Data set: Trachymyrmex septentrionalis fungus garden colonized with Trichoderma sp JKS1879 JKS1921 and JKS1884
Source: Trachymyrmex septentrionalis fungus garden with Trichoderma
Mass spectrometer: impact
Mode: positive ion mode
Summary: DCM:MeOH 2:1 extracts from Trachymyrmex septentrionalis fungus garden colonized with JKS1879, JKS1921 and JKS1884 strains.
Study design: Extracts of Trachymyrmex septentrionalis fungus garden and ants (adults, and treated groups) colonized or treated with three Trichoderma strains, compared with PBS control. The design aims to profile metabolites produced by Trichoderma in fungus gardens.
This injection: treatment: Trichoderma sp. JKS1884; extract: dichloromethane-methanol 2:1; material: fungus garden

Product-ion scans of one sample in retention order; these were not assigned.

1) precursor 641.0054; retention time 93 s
strong (>30%): 602.026 603.029
medium (5-30%): 145.063 227.183 228.142 229.139 235.027 245.981 257.089 265.104 285.142 305.052 310.174 359.133 399.157 480.162 482.076 521.996 540.013 551.232 561.999 582.015 601.944 617.964

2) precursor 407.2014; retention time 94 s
strong (>30%): 144.105 262.129
medium (5-30%): 98.102 100.076 101.029 128.076 133.051 136.081 144.077 147.082 158.096 159.081 169.138 172.129 182.081 190.995 197.014 216.129 230.138 235.104 243.173 244.121 246.097 247.099 263.130 265.114 337.206 346.019

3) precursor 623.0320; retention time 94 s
strong (>30%): 477.989 540.006 558.017 623.033
medium (5-30%): 289.943 331.953 351.960 353.954 393.970 413.975 415.972 455.987 457.983 475.994 541.010
weak (<5%): 269.937 287.946 290.928 291.938 329.958 333.948 352.944 373.963 391.974 395.966 478.991

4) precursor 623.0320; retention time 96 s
strong (>30%): 477.989 540.006 558.016 623.032
medium (5-30%): 289.944 291.938 331.954 351.960 353.955 393.971 413.976 415.972 455.986 457.982 475.993 541.009
weak (<5%): 125.995 269.936 287.948 290.928 311.948 329.955 333.949 395.968 478.987 559.019

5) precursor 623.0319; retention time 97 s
strong (>30%): 477.989 540.005 558.017 623.032
medium (5-30%): 289.943 331.954 351.960 393.970 413.977 415.972 455.988 457.983 475.994 478.988 541.008
weak (<5%): 125.995 204.975 269.936 287.947 290.929 291.939 329.958 333.949 352.943 353.958 373.964 391.975 395.967

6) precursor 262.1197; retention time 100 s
strong (>30%): 120.086 188.071
medium (5-30%): 103.059 116.080 129.105 132.086 144.083 146.063 159.097 170.059 171.065 171.095 189.074 213.126
weak (<5%): 118.069 133.084 147.068 149.065 154.064 180.109 182.132 184.969 188.163 190.039 191.109 236.116 240.050 243.106

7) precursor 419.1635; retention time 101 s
strong (>30%): 178.054 196.061 224.056
medium (5-30%): 110.076 129.105 136.083 145.112 173.094 173.133 180.068 185.094 187.145 189.087 197.066 197.140 198.080 201.122 206.050 214.068 218.080 225.059 241.090 242.068 243.069 258.087 260.085 337.134 401.144

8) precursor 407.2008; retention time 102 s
strong (>30%): 133.053 144.107 262.129
medium (5-30%): 98.101 100.081 102.063 120.083 128.075 129.084 144.077 145.108 158.125 159.095 170.066 180.076 183.151 187.069 189.062 200.141 216.137 224.062 244.125 246.098 248.116 263.126 269.088 388.188 407.204

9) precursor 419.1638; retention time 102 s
strong (>30%): 178.053 196.060 224.056
medium (5-30%): 110.077 140.037 144.108 159.095 170.047 186.072 187.148 198.075 199.090 201.117 203.109 208.059 209.138 214.072 218.072 242.068 244.044 258.089 259.157 261.061 270.065 276.147 288.069 302.081 401.152

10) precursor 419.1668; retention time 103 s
strong (>30%): 196.063 224.055
medium (5-30%): 152.075 159.093 173.129 178.049 179.054 185.095 186.127 187.105 192.067 197.066 201.126 203.105 214.073 215.103 218.089 242.068 243.075 244.046 258.077 259.086 260.079 270.061 271.058 288.070 309.146 355.145

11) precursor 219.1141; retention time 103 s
strong (>30%): 219.115
medium (5-30%): 110.076 148.044 149.051 157.083 159.076 165.071 177.073 178.078 196.059
weak (<5%): 120.048 156.079 156.110 168.012 171.022 171.092 183.075 189.040 194.943 208.049

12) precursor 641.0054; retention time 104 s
strong (>30%): 602.026
medium (5-30%): 136.083 146.062 159.116 162.086 187.072 191.032 229.153 279.094 305.078 324.119 329.173 354.198 365.200 383.107 420.190 436.219 452.127 481.142 518.008 528.249 540.003 563.253 603.019 604.043 622.029 637.977 641.013

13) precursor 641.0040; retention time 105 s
strong (>30%): 602.019
medium (5-30%): 120.089 168.007 173.098 214.156 228.132 255.118 267.180 278.113 282.134 284.299 304.955 329.946 330.225 332.208 409.105 410.096 461.146 510.266 538.020 541.006 541.996 574.192 587.078 619.962 622.026 623.215 641.003

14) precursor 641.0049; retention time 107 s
strong (>30%): 602.023
medium (5-30%): 147.019 156.106 203.053 228.094 228.951 247.120 251.165 285.062 296.130 314.107 319.177 331.084 341.057 346.060 347.120 360.171 375.155 402.143 412.160 495.177 537.048 537.221 538.059 582.025 583.011 603.027 619.948

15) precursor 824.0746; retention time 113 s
strong (>30%): 203.053 644.017
medium (5-30%): 204.056 205.081 207.103 242.152 269.118 308.158 339.193 395.075 410.169 410.194 410.967 433.143 439.169 511.247 531.990 622.034 645.000 645.030
weak (<5%): 235.107 360.271 482.102

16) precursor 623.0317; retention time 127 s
strong (>30%): 477.988 540.006 558.017 623.032
medium (5-30%): 289.943 290.928 331.952 351.959 393.971 413.978 415.972 455.987 457.983 475.993 541.008
weak (<5%): 269.939 291.940 309.950 329.960 353.954 395.965 478.986 559.021

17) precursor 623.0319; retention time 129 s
strong (>30%): 477.988 540.005 558.017 623.032
medium (5-30%): 289.942 331.954 351.960 393.970 413.976 415.970 455.987 457.982 475.992 541.010
weak (<5%): 269.937 287.946 290.927 291.939 311.948 329.957 333.949 353.954 373.963 395.967 478.985 559.021

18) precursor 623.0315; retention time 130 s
strong (>30%): 477.989 540.005 558.017 623.032
medium (5-30%): 269.938 287.950 289.943 331.954 351.960 393.970 413.976 415.973 455.987 457.984 475.993 541.008
weak (<5%): 125.996 291.939 309.950 329.957 333.950 353.954 373.965 395.966 478.989 559.020

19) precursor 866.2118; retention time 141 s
strong (>30%): 245.186 622.031
medium (5-30%): 246.189
weak (<5%): 132.104 187.107 199.186 213.129 227.177 623.027

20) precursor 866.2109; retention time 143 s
strong (>30%): 245.187 622.031
medium (5-30%): 132.105 246.189
weak (<5%): 140.941 199.182 244.064 246.157 247.164 247.191 330.153 623.037

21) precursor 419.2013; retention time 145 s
strong (>30%): 133.053 276.144
medium (5-30%): 116.073 128.073 130.051 134.056 136.080 137.026 143.123 144.106 159.082 162.079 173.132 187.109 187.150 203.051 208.061 216.125 217.119 218.080 221.122 240.122 258.135 259.133 276.105 277.151 278.146 401.137

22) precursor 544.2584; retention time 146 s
strong (>30%): 187.108 227.065 245.077
medium (5-30%): 102.061 116.074 129.108 173.095 181.067 185.164 199.073 201.125 213.123 213.161 215.143 217.083 226.157 231.061 246.079 276.139 282.112 300.123 301.123 302.135 312.158 340.148 358.161 399.184 429.194

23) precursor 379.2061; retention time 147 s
strong (>30%): 114.096 120.085 136.080 216.124
medium (5-30%): 116.075 130.070 138.095 150.095 155.122 173.133 175.091 177.104 178.131 181.098 182.093 188.073 189.102 190.109 198.110 201.128 218.105 223.155 234.124 235.123 259.165 295.163 319.135 377.136

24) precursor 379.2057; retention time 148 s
strong (>30%): 114.096 120.084 136.079 172.078 173.131 216.124 259.166
medium (5-30%): 110.076 116.079 118.090 122.073 130.069 132.081 150.095 170.087 175.089 182.081 196.095 198.115 201.125 213.158 217.097 217.152 218.103 234.127 235.140 295.166 319.138

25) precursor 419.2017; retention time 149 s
strong (>30%): 133.054 144.103 258.135 276.145
medium (5-30%): 116.074 120.085 132.086 141.070 145.110 157.085 157.127 159.074 162.089 173.131 177.103 185.097 187.072 187.109 191.123 197.132 201.125 203.103 204.070 223.104 230.139 241.153 259.137 277.159

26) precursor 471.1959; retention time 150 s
strong (>30%): 133.052 136.080 148.077 194.081 312.109 326.124
medium (5-30%): 110.076 129.106 149.081 157.100 173.056 183.114 186.089 187.141 195.090 199.072 200.059 201.126 213.121 215.139 217.099 240.137 244.091 244.128 246.095 294.097 295.102 313.118

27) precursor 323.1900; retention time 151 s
strong (>30%): 110.075 120.085 136.078 166.063 177.102 237.135
medium (5-30%): 116.075 132.070 133.046 138.065 156.080 178.050 183.109 187.143 192.064 193.143 195.082 196.069 197.104 209.138 213.125 219.123 220.111 238.138 247.123 265.127 266.132 280.150

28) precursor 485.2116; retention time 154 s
strong (>30%): 133.052 258.135 276.144
medium (5-30%): 116.075 129.107 136.079 144.103 178.087 194.085 213.124 215.144 243.116 259.094 277.147 293.174 307.165
weak (<5%): 156.105 157.115 161.048 196.061 225.173 227.107 229.120 230.139 231.101 251.102 259.140 485.214

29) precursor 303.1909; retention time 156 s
strong (>30%): 158.120
medium (5-30%): 98.102 110.075 120.085 132.085 144.106 159.096 159.125 188.069
weak (<5%): 100.081 102.061 116.075 130.070 143.088 143.124 145.106 146.062 160.096 160.126 170.062 189.077 197.104 257.090

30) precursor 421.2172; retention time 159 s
strong (>30%): 133.053 144.105 262.130 276.145
medium (5-30%): 98.102 115.044 120.084 134.057 136.078 243.174 244.120 258.134 277.148
weak (<5%): 103.043 116.075 149.075 159.083 161.047 187.110 209.129 213.122 216.124 220.101 224.057 230.135 259.142 263.134 293.118

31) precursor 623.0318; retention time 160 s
strong (>30%): 477.988 540.005 558.016 623.031
medium (5-30%): 289.942 331.953 351.960 393.969 413.976 415.970 455.985 457.981 475.992 541.008
weak (<5%): 269.935 287.947 333.949 353.955 373.963 478.987 559.020

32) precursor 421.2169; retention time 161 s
strong (>30%): 133.053 144.105 276.144
medium (5-30%): 98.102 134.057 244.118 258.134 262.128 277.149
weak (<5%): 115.043 120.087 136.078 161.047 187.108 230.138 240.125 243.170 263.130 278.150 421.220

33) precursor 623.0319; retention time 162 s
strong (>30%): 477.989 540.006 558.016 623.032
medium (5-30%): 289.943 331.953 351.961 353.956 393.970 413.976 415.973 455.987 457.983 475.993 541.009
weak (<5%): 287.948 290.927 291.938 395.964 559.019

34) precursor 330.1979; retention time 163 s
strong (>30%): 136.079 166.063 171.152 173.131 233.142 237.136 261.136 279.144
medium (5-30%): 110.076 116.075 129.107 138.070 169.135 172.153 185.167 199.146 201.124 209.141 213.126 220.109 223.156 231.171 234.144 238.142 251.151 262.137 280.147
weak (<5%): 221.110

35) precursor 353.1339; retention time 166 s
strong (>30%): 208.061
medium (5-30%): 110.076 120.085 136.079 151.041 159.117 178.057 190.053 209.066 218.045
weak (<5%): 102.059 137.026 140.036 141.107 142.050 142.092 156.102 160.117 163.041 166.089 173.135 179.055 180.069 191.052 195.096 220.101 236.061 309.146

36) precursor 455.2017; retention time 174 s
strong (>30%): 133.053 178.088 244.119 262.129
medium (5-30%): 110.075 116.075 120.087 121.069 130.089 132.081 134.056 136.078 144.104 150.092 179.090 201.121 214.156 215.141 216.124 228.134 239.092 242.150 243.134 263.132 280.112 295.161 337.178 373.178

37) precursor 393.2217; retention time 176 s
strong (>30%): 114.096 120.084 128.111 136.079 273.180
medium (5-30%): 130.071 150.097 164.037 164.106 166.052 174.119 180.107 185.163 196.094 198.112 212.129 215.143 216.124 218.081 220.097 227.178 230.137 231.173 232.115 235.146 263.171 309.181 339.189

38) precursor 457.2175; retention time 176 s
strong (>30%): 136.079 178.088
medium (5-30%): 107.055 116.076 121.069 130.089 137.082 143.120 144.104 150.095 160.077 179.093 201.125 215.140 216.127 228.133 229.121 239.092 243.134 244.121 262.130 280.118 295.168 337.176
weak (<5%): 174.114 187.074 245.117 263.132

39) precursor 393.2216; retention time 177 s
strong (>30%): 114.096 128.111 216.125 273.182
medium (5-30%): 115.099 120.085 129.112 132.104 136.078 150.094 160.102 164.110 174.114 180.105 198.113 212.131 220.097 227.179 230.139 231.171 232.119 235.146 274.186 309.182
weak (<5%): 100.117 156.068 194.121 263.065

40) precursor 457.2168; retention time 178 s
strong (>30%): 136.079 178.087
medium (5-30%): 110.078 116.074 120.085 121.071 130.091 144.105 150.095 160.077 179.092 201.125 213.125 214.088 215.138 228.131 229.119 242.150 243.132 244.118 246.137 262.127 263.132 337.175
weak (<5%): 127.092 129.105 137.083 295.166

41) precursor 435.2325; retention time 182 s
strong (>30%): 133.053 276.144
medium (5-30%): 98.101 120.085 144.105 257.186 258.133 277.148
weak (<5%): 103.045 115.044 134.056 161.048 191.119 201.125 230.137 234.110 240.121 259.137

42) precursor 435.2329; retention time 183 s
strong (>30%): 133.053 276.144
medium (5-30%): 98.102 120.086 134.056 144.105 258.134 277.147
weak (<5%): 115.042 161.046 230.141 234.113 240.122 257.186 259.136 435.234

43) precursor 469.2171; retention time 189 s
strong (>30%): 133.053 214.156 276.144
medium (5-30%): 116.074 134.056 144.107 196.145 197.130 215.141 224.141 225.123 242.149 258.135 277.146 355.234
weak (<5%): 98.102 110.076 115.046 120.082 129.070 141.067 169.138 178.092 188.074 190.071 229.154 291.171 469.212

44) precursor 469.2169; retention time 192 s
strong (>30%): 133.053 276.144
medium (5-30%): 98.102 144.104 189.104 197.129 214.158 230.143 243.132 258.135 277.146
weak (<5%): 110.080 115.043 116.077 132.085 134.056 136.078 145.113 161.050 166.089 178.091 215.142 224.139 229.154 235.109 240.124 242.148 259.136

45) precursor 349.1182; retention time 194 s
strong (>30%): 158.120 192.067 240.066 241.072 349.117
medium (5-30%): 98.103 120.085 159.124 178.052 212.074 232.096 236.056 255.146
weak (<5%): 110.075 164.037 165.020 166.061 170.060 172.075 184.077 188.072 194.047 201.125 208.066 213.061 240.024 242.078 321.117

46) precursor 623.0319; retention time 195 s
strong (>30%): 477.990 540.006 558.017 623.032
medium (5-30%): 289.943 331.953 351.960 393.970 413.975 415.971 455.986 457.983 475.993 541.010
weak (<5%): 291.940 329.960 333.950 353.956 373.966 478.989 559.023

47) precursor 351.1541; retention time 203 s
strong (>30%): 178.052 192.067 234.114
medium (5-30%): 166.052 179.054 192.030 235.116
weak (<5%): 116.080 120.084 132.083 144.087 158.123 159.090 170.064 180.067 180.111 188.071 193.076 196.061 201.123 209.070 220.096 222.043 232.086 240.064 262.108

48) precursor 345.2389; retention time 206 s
strong (>30%): 114.133
medium (5-30%): 120.085 130.054 175.121 185.106 185.165 233.167 261.164 271.179 288.204
weak (<5%): 109.081 110.078 112.088 115.137 116.080 121.083 131.121 132.105 142.093 146.127 158.097 167.109 171.154 173.133 223.158 234.169 251.150 343.165

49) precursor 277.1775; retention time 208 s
strong (>30%): 166.052 178.052 234.113 277.178
medium (5-30%): 120.086 123.048 192.063
weak (<5%): 96.092 108.058 126.137 129.105 130.069 135.108 137.029 145.049 148.046 164.044 165.050 166.101 171.102 202.108 206.980 219.109 222.062 229.112 233.136 240.162 241.040

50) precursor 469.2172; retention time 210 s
strong (>30%): 132.084 133.053 310.127
medium (5-30%): 120.084 161.048 178.090 264.123 274.114 291.168 292.118 311.131
weak (<5%): 110.076 121.085 130.070 133.089 134.056 144.103 159.093 170.062 179.089 187.088 192.105 213.127 265.125 292.171 293.119 312.127 469.210

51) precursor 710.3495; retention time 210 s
strong (>30%): 220.098 248.093 385.149 498.231
medium (5-30%): 200.138 213.124 221.098 228.136 249.101 355.128 357.152 386.151 470.242 498.161 499.237 500.245
weak (<5%): 116.078 163.054 182.076 211.144 214.124 257.091 271.139 287.149 299.171 310.178 383.130 505.308
